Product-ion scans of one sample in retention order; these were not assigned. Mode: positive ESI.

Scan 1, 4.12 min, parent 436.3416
intense, >20% at m/z 149.024, 184.074, 391.283, 436.337.
moderate, 5-20% at m/z 167.026, 232.983, 261.147, 279.149, 391.301.
faint, <5% at m/z 156.106.

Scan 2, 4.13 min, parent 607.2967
intense, >20% at m/z 217.019, 413.266, 607.294.
moderate, 5-20% at m/z 184.069, 195.035, 413.106, 563.012.
faint, <5% at m/z 301.143, 371.053, 413.025, 413.051, 547.125.

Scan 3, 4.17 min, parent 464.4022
intense, >20% at m/z 429.373, 446.390, 464.401.
moderate, 5-20% at m/z 151.078, 166.088, 167.091, 177.091, 195.034, 281.045, 381.187, 417.364, 447.379.
faint, <5% at m/z 84.088, 153.081, 165.095, 176.081, 177.080, 178.082, 191.104, 203.104, 204.107, 219.136, 221.104, 247.169, 280.164, 348.339, 355.075, 444.379.

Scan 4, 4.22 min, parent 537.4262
intense, >20% at m/z 59.064, 537.428.
moderate, 5-20% at m/z 195.036, 417.167, 461.379, 479.385.
faint, <5% at m/z 101.108, 116.966, 167.068, 221.088, 239.006, 281.059, 327.968, 371.051, 375.280, 477.359, 479.199.

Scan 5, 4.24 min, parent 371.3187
intense, >20% at m/z 116.969, 195.036, 329.007.
moderate, 5-20% at m/z 129.055, 134.979, 184.854, 268.951, 310.999, 353.043, 371.320.
faint, <5% at m/z 88.938, 101.061, 111.045, 114.952, 118.984, 147.066, 159.015, 182.842, 190.884, 192.900, 232.981, 241.182, 250.968, 252.952, 259.191, 293.006, 295.002, 355.066.

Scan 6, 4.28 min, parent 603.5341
intense, >20% at m/z 544.353, 603.533.
moderate, 5-20% at m/z 265.248, 376.257.
faint, <5% at m/z 104.109, 143.153, 146.987, 184.070, 184.081, 195.054, 358.257, 376.278, 544.331, 545.279.

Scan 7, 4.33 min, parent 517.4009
intense, >20% at m/z 165.092, 517.399.
moderate, 5-20% at m/z 280.174, 429.371, 500.277.
faint, <5% at m/z 127.087, 195.036, 434.242.

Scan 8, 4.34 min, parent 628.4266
intense, >20% at m/z 355.071, 371.102, 569.356, 628.434.
moderate, 5-20% at m/z 266.998, 297.083, 429.086, 445.117.
faint, <5% at m/z 73.050, 104.105, 207.031, 223.054, 223.070, 279.112, 281.051, 341.031, 424.228, 478.318, 485.339, 593.150, 610.417.

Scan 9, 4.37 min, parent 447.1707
intense, >20% at m/z 195.036, 253.092, 447.169.
moderate, 5-20% at m/z 116.966, 117.015, 259.007, 371.053, 386.899, 391.109, 417.166.
faint, <5% at m/z 57.074, 147.023, 147.119, 189.037, 196.038, 223.065, 290.982, 342.934, 342.990, 343.019, 364.186, 386.969, 387.037, 387.071, 387.126, 389.072, 391.089, 430.409.

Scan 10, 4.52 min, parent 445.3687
intense, >20% at m/z 428.365, 445.374.
moderate, 5-20% at m/z 165.092, 167.070, 203.108, 417.373, 427.358.
faint, <5% at m/z 139.073, 151.074, 176.085, 177.091, 179.072, 189.088, 190.099, 191.107, 195.034, 205.124, 217.123, 289.288, 307.300, 324.986, 341.020, 362.219, 362.254, 399.360, 403.349, 427.010, 429.086.

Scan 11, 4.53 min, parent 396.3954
intense, >20% at m/z 59.064, 149.024, 379.211, 396.397.
moderate, 5-20% at m/z 201.044, 202.047, 208.155, 249.072.
faint, <5% at m/z 59.986, 71.088, 83.050, 101.061, 113.133, 354.195.

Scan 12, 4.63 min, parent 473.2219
intense, >20% at m/z 417.161, 473.224.
moderate, 5-20% at m/z 147.021, 361.098.
faint, <5% at m/z 57.073, 117.011, 147.117, 159.021, 165.031, 210.992, 215.084, 229.003, 305.035, 305.132, 361.195, 387.150, 415.843, 417.258.

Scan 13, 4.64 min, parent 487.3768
intense, >20% at m/z 232.986, 427.014, 427.363, 445.371, 487.374.
moderate, 5-20% at m/z 147.021, 165.091, 250.994, 324.914, 445.031, 469.065, 469.364.
faint, <5% at m/z 59.062, 69.045, 125.131, 137.054, 146.877, 147.119, 148.891, 151.076, 165.027, 195.040, 279.120, 293.231, 324.901, 324.933, 427.253, 445.341.

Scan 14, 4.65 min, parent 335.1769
intense, >20% at m/z 232.987, 233.985, 256.965, 271.213.
moderate, 5-20% at m/z 148.891, 190.120, 252.188.

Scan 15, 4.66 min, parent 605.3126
intense, >20% at m/z 217.017, 411.046, 605.316.
moderate, 5-20% at m/z 399.152, 549.126, 587.056.
faint, <5% at m/z 161.094, 201.040, 217.035, 248.872, 459.035, 545.133, 587.018.

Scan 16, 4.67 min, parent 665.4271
intense, >20% at m/z 195.037, 471.397, 665.425.
moderate, 5-20% at m/z 453.391, 587.060.
faint, <5% at m/z 116.968, 196.040, 341.208, 453.376, 548.146, 605.077.

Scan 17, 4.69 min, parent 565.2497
intense, >20% at m/z 371.055, 509.186, 565.249.
moderate, 5-20% at m/z 195.037, 223.053, 271.206, 279.116, 335.178, 453.124.
faint, <5% at m/z 57.074, 141.071, 159.082, 175.016, 193.043, 205.040, 213.164, 215.144, 241.064, 243.176, 268.951, 297.124, 310.998, 321.027, 329.008, 377.090, 397.063, 509.070, 512.969.

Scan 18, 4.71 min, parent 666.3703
intense, >20% at m/z 621.311, 666.370.
moderate, 5-20% at m/z 509.184, 565.247.
faint, <5% at m/z 223.051, 271.205, 279.115, 335.178, 433.155, 453.120, 619.372.

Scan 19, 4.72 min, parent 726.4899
intense, >20% at m/z 644.294, 685.232, 726.486.
moderate, 5-20% at m/z 709.454.
faint, <5% at m/z 184.074, 621.303, 629.167, 629.201, 643.301, 669.198, 684.224, 691.445, 708.389.

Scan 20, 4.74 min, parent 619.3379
intense, >20% at m/z 431.139, 546.160, 559.169, 560.150.

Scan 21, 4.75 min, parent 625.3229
intense, >20% at m/z 509.185, 565.249, 625.324.
moderate, 5-20% at m/z 223.053, 279.115, 453.120, 512.196, 513.197, 568.259, 569.257.
faint, <5% at m/z 215.145, 224.056, 225.060, 271.209, 272.210, 274.221, 281.124, 282.125, 335.177, 337.180, 338.182, 397.071, 400.072, 455.133, 456.128, 457.135, 511.190, 583.266.

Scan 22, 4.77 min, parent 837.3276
intense, >20% at m/z 217.018, 643.293, 837.324.
faint, <5% at m/z 184.074, 719.274, 775.233, 777.249, 777.306, 819.289.

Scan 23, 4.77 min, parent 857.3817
intense, >20% at m/z 195.036, 237.082, 857.390.
faint, <5% at m/z 116.968, 152.991, 184.077, 217.030, 643.285, 643.310, 797.073, 839.234.

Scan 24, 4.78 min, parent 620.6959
intense, >20% at m/z 335.179, 453.122, 509.186, 565.248.
moderate, 5-20% at m/z 184.074, 215.143, 223.051, 271.207, 279.116, 433.153.
faint, <5% at m/z 159.080, 193.041, 213.164, 226.988, 241.062, 241.197, 243.173, 297.126, 377.093, 397.059, 397.076, 415.141, 415.170, 507.579, 510.185, 537.256, 602.459, 605.286.

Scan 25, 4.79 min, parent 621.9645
intense, >20% at m/z 223.053, 279.115, 335.177, 453.124, 509.186, 565.247.
moderate, 5-20% at m/z 215.143, 271.206, 397.061, 433.155, 510.190, 566.251.
faint, <5% at m/z 57.075, 147.117, 159.081, 205.042, 213.164, 241.061, 241.196, 243.175, 244.997, 280.119, 297.128, 321.030, 336.181, 377.092, 454.128, 619.340.

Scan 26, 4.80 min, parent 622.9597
intense, >20% at m/z 223.052, 454.126, 509.185, 510.189, 566.252.
moderate, 5-20% at m/z 224.056, 271.207, 272.210, 279.115, 280.118, 335.179, 336.180, 433.161, 434.157, 453.124, 511.193, 565.248, 567.257.
faint, <5% at m/z 143.086, 215.144, 216.147, 241.067, 242.199, 245.000, 321.035, 397.062, 398.066, 620.348.

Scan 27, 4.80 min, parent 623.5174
intense, >20% at m/z 454.127, 455.130, 510.190, 511.193, 567.255.
moderate, 5-20% at m/z 223.052, 224.055, 225.059, 271.206, 272.210, 273.213, 279.115, 280.119, 281.121, 335.177, 336.181, 337.184, 434.157, 435.161, 509.185, 566.252, 621.349.
faint, <5% at m/z 215.144, 216.147, 398.064, 399.067, 453.123.

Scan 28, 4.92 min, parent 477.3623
intense, >20% at m/z 59.064, 195.034, 417.155.
moderate, 5-20% at m/z 59.083, 84.083, 195.024, 312.902, 335.177, 416.954, 417.338, 431.369.
faint, <5% at m/z 116.969, 225.067, 459.361.

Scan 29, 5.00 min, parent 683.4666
intense, >20% at m/z 623.316, 683.462.
moderate, 5-20% at m/z 59.064, 195.042, 454.121, 622.313.
faint, <5% at m/z 59.071, 488.951.

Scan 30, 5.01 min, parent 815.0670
intense, >20% at m/z 427.014, 603.031, 621.040, 797.065, 815.077.
faint, <5% at m/z 195.036, 217.024, 232.985, 324.896, 324.918, 411.047, 445.028.

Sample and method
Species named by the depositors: Homo sapiens/Rattus norvegicus
Study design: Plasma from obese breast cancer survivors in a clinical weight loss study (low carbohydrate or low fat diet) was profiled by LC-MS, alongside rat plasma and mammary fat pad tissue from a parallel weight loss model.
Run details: method: QTOF positive mode
Data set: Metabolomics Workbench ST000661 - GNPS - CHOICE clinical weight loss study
